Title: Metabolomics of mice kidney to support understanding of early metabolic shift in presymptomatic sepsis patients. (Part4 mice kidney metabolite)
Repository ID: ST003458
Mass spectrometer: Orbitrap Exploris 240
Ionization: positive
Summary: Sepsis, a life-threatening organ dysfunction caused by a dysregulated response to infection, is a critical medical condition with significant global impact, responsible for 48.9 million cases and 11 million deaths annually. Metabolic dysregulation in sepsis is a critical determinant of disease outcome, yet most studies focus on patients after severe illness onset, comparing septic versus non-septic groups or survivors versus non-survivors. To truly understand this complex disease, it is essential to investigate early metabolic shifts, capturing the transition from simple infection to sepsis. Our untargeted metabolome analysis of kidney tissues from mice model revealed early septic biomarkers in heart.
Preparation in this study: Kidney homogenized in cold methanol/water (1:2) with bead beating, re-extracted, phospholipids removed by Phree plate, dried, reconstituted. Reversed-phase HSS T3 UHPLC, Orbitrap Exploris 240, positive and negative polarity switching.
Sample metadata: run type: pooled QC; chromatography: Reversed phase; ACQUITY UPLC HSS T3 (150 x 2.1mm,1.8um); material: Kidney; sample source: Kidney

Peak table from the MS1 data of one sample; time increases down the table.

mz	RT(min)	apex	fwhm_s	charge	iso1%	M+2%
346.216	6.44	1.2e6	3	-	-	-
180.065	6.44	1.1e6	3	-	-	-
474.511	6.44	9.3e5	3	-	-	-
701.912	6.44	9.2e5	3	2	68	-
778.937	6.44	7.6e5	3	2	88	-
613.331	6.44	6.9e5	3	2	44	-
794.908	6.44	6.3e5	2	2	83	-
525.971	6.44	6.2e5	3	3	63	-
519.628	6.44	6.1e5	2	-	-	-
474.260	6.44	5.8e5	3	2	84	-
657.633	6.44	5.8e5	3	-	-	-
805.474	6.44	5.2e5	3	2	102	-
529.335	6.44	5.2e5	3	-	-	-
798.411	6.44	5.0e5	4	-	-	-
524.598	6.44	4.0e5	4	-	-	-
686.391	6.44	3.9e5	3	-	-	-
560.334	6.44	3.0e5	3	-	-	-
393.250	6.44	2.8e5	4	-	-	-
281.150	6.46	1.9e6	3	-	-	-
272.089	6.46	1.6e6	3	-	-	-
213.160	6.46	1.4e6	5	-	-	-
564.344	6.46	1.0e6	3	3	110	-
530.273	6.46	7.2e5	3	-	-	-
724.632	6.46	7.2e5	3	-	-	-
85.328	6.46	7.1e5	3	-	-	-
198.112	6.46	3.7e5	3	-	-	-
515.283	6.46	3.7e5	6	-	-	-
596.584	6.46	3.5e5	3	2	92	-
654.367	6.46	3.0e5	3	-	-	-
557.323	6.46	2.7e5	4	-	-	-
598.803	6.46	2.7e5	3	-	-	-
687.378	6.47	1.1e6	3	2	78	-
596.834	6.47	8.3e5	3	-	-	-
583.377	6.47	8.2e5	4	2	55	-
458.588	6.47	6.9e5	3	3	66	-
316.223	6.47	6.4e5	3	-	-	-
761.100	6.47	6.1e5	2	-	-	-
744.893	6.47	5.2e5	3	2	77	-
749.983	6.47	4.9e5	3	-	-	-
678.110	6.47	4.8e5	3	-	-	-
619.980	6.47	4.4e5	3	3	92	-
664.303	6.47	4.1e5	3	2	60	-
391.238	6.47	4.0e5	3	-	-	-
334.140	6.47	3.9e5	3	-	-	-
750.185	6.47	3.4e5	3	-	-	-
618.347	6.47	3.1e5	3	-	-	-
804.830	6.47	2.7e5	3	-	-	-
389.588	6.47	2.6e5	6	-	-	-
784.083	6.48	2.0e6	3	3	132	-
567.291	6.48	1.9e6	3	3	89	-
595.664	6.48	1.2e6	3	3	97	-
588.565	6.48	1.1e6	3	-	-	-
588.315	6.48	9.1e5	5	-	-	-
324.155	6.48	8.0e5	3	-	-	-
474.292	6.48	6.7e5	3	-	-	-
677.859	6.48	5.7e5	3	-	-	-
508.014	6.48	5.3e5	3	-	-	-
477.271	6.48	4.0e5	3	-	-	-
766.902	6.48	3.3e5	3	-	-	-
819.458	6.48	2.6e5	3	-	-	-
450.761	6.49	1.7e6	3	2	43	-
573.817	6.49	1.5e6	3	2	53	-
249.127	6.49	1.5e6	3	-	-	-
267.168	6.49	1.4e6	3	-	-	-
86.096	6.49	1.2e6	3	-	-	-
676.682	6.49	1.0e6	3	3	130	-
430.262	6.49	9.1e5	3	-	-	-
334.180	6.49	9.0e5	5	-	-	-
587.347	6.49	9.0e5	5	2	59	-
649.870	6.49	6.9e5	3	2	58	-
371.228	6.49	6.0e5	3	-	-	-
117.070	6.49	5.9e5	4	-	-	-
359.229	6.49	4.9e5	3	-	-	-
356.162	6.49	3.9e5	5	-	-	-
205.083	6.49	3.8e5	3	-	-	-
841.423	6.49	3.6e5	3	-	-	-
384.722	6.49	3.4e5	3	-	-	-
616.000	6.49	3.1e5	3	-	-	-
575.807	6.49	3.1e5	4	-	-	-
569.377	6.50	1.1e6	3	-	-	-
308.161	6.50	1.0e6	3	-	-	-
330.143	6.50	7.3e5	3	-	-	-
839.005	6.50	6.0e5	3	2	97	-
566.999	6.50	4.5e5	3	-	-	-
625.844	6.50	4.1e5	3	2	49	-
316.128	6.50	2.9e5	3	-	-	-
637.355	6.50	2.7e5	5	-	-	-
598.014	6.50	2.5e5	3	-	-	-
492.818	6.51	2.0e6	3	2	51	-
616.331	6.51	1.8e6	3	1	43	-
683.854	6.51	9.9e5	3	2	86	-
285.124	6.51	8.4e5	3	-	-	-
373.281	6.51	7.9e5	3	-	-	-
317.147	6.51	6.4e5	4	-	-	-
543.812	6.51	5.7e5	3	2	46	-
776.437	6.51	5.6e5	3	-	-	-
822.777	6.51	5.5e5	3	3	126	-
782.150	6.51	4.5e5	3	-	-	-
808.420	6.51	3.9e5	3	-	-	-
781.151	6.51	3.7e5	3	3	170	-
417.217	6.51	3.7e5	3	-	-	-
726.760	6.51	3.4e5	5	3	95	-
260.161	6.52	1.5e6	3	-	-	-
533.349	6.52	1.2e6	3	-	-	-
401.287	6.52	1.0e6	3	-	-	-
603.001	6.52	8.4e5	3	3	85	-
316.212	6.52	8.3e5	3	-	-	-
309.145	6.52	8.3e5	3	-	-	-
745.927	6.52	8.1e5	3	2	75	-
166.086	6.52	7.8e5	3	-	-	-
446.260	6.52	7.8e5	3	-	-	-
282.142	6.52	7.5e5	3	-	-	-
584.310	6.52	7.0e5	3	2	64	-
130.086	6.52	6.0e5	3	-	-	-
527.630	6.52	4.3e5	3	-	-	-
790.662	6.52	4.3e5	3	-	-	-
414.248	6.52	3.8e5	3	-	-	-
818.440	6.52	3.1e5	3	-	-	-
576.308	6.52	2.5e5	5	-	-	-
666.431	6.52	2.4e5	3	-	-	-
808.670	6.52	2.4e5	3	-	-	-
409.724	6.53	1.8e6	3	2	45	-
297.127	6.53	1.5e6	3	-	-	-
636.357	6.53	1.2e6	3	3	93	-
526.961	6.53	9.8e5	3	-	-	-
288.192	6.53	9.4e5	3	-	-	-
497.620	6.53	8.8e5	3	3	64	-
578.953	6.53	8.6e5	3	3	69	-
673.358	6.53	8.0e5	3	2	77	-
587.683	6.53	7.2e5	3	3	55	-
484.276	6.53	6.7e5	3	-	-	-
335.716	6.53	6.7e5	3	-	-	-
586.300	6.53	6.5e5	3	2	49	-
72.081	6.53	6.4e5	6	-	-	-
725.910	6.53	5.8e5	3	2	72	-
174.149	6.53	5.8e5	3	-	-	-
409.242	6.53	5.7e5	5	-	-	-
660.602	6.53	5.2e5	3	-	-	-
660.353	6.53	5.2e5	3	2	101	-
310.174	6.53	4.7e5	3	-	-	-
185.128	6.53	4.6e5	3	-	-	-
682.342	6.53	4.6e5	3	-	-	-
508.238	6.53	4.6e5	3	-	-	-
477.769	6.53	4.5e5	4	-	-	-
880.467	6.53	4.4e5	3	-	-	-
477.519	6.53	3.4e5	3	2	85	-
572.296	6.53	3.1e5	3	-	-	-
579.981	6.53	2.9e5	3	-	-	-
705.889	6.53	2.3e5	5	-	-	-
657.431	6.54	1.4e6	3	-	-	-
257.150	6.54	1.1e6	3	-	-	-
601.288	6.54	1.0e6	3	-	-	-
491.250	6.54	9.9e5	3	-	-	-
366.203	6.54	8.8e5	3	-	-	-
534.296	6.54	7.0e5	3	-	-	-
682.380	6.54	6.3e5	3	2	65	-
388.185	6.54	5.4e5	3	-	-	-
486.256	6.54	5.2e5	3	-	-	-
682.130	6.54	5.1e5	3	2	111	-
659.033	6.54	4.9e5	3	-	-	-
702.374	6.54	4.4e5	3	-	-	-
656.408	6.54	3.0e5	3	-	-	-
360.213	6.54	3.0e5	5	-	-	-
612.340	6.54	2.8e5	3	-	-	-
909.505	6.54	2.5e5	3	3	125	-
256.166	6.55	1.2e6	3	-	-	-
554.539	6.55	1.1e6	3	-	-	-
580.293	6.55	1.1e6	3	3	85	-
554.288	6.55	9.2e5	3	-	-	-
296.158	6.55	8.8e5	3	-	-	-
503.325	6.55	8.4e5	3	-	-	-
345.213	6.55	7.3e5	3	-	-	-
690.383	6.55	5.7e5	3	-	-	-
700.901	6.55	5.3e5	3	2	81	-
465.271	6.55	5.2e5	3	-	-	-
690.132	6.55	5.1e5	3	-	-	-
367.194	6.55	3.1e5	3	-	-	-
417.169	6.55	2.5e5	3	-	-	-
478.272	6.57	1.9e6	3	2	39	-
782.931	6.57	1.9e6	3	2	88	-
651.917	6.57	1.1e6	3	2	75	-
434.947	6.57	1.1e6	3	3	70	-
347.172	6.57	9.3e5	3	-	-	-
364.227	6.57	8.6e5	3	-	-	-
369.153	6.57	7.7e5	3	-	-	-
488.308	6.57	6.4e5	3	-	-	-
716.642	6.57	6.1e5	3	2	66	-
594.351	6.57	5.1e5	3	-	-	-
764.459	6.57	4.4e5	3	3	113	-
575.322	6.57	3.9e5	4	-	-	-
573.847	6.57	3.3e5	3	2	73	-
405.253	6.57	2.3e5	4	-	-	-
388.265	6.57	2.3e5	3	-	-	-
132.102	6.58	1.9e6	3	-	-	-
578.359	6.58	1.7e6	3	2	68	-
253.152	6.58	1.5e6	3	-	-	-
332.218	6.58	1.5e6	3	-	-	-
509.201	6.58	1.3e6	3	-	-	-
775.406	6.58	1.2e6	3	3	133	-
282.142	6.58	1.1e6	3	-	-	-
